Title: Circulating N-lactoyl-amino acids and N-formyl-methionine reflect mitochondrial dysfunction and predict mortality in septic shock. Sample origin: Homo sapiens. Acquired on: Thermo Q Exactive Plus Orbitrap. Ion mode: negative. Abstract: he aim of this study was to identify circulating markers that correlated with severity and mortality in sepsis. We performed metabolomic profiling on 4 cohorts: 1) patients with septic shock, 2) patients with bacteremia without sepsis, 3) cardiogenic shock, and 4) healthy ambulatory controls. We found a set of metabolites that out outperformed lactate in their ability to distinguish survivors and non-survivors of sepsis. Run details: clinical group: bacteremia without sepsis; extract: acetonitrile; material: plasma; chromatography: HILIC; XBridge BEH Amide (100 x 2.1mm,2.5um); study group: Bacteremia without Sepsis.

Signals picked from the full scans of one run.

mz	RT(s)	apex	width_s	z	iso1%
420.899	896	2.4e4	36	-	-
270.935	897	5.0e4	51	-	-
173.046	897	2.1e4	25	-	-
122.025	899	8.0e4	57	-	-
422.928	899	2.1e4	18	-	-
74.025	900	7.1e4	16	-	-
276.943	900	6.1e4	53	-	-
500.905	900	2.6e4	53	-	-
283.012	901	2.0e4	37	-	-
440.885	903	4.3e4	39	-	-
292.917	903	2.0e4	30	-	-
82.954	905	7.4e5	7	-	-
358.935	906	2.0e4	30	-	-
456.858	906	2.0e4	30	-	-
258.975	908	2.2e4	44	-	-
74.025	918	6.9e4	11	-	-
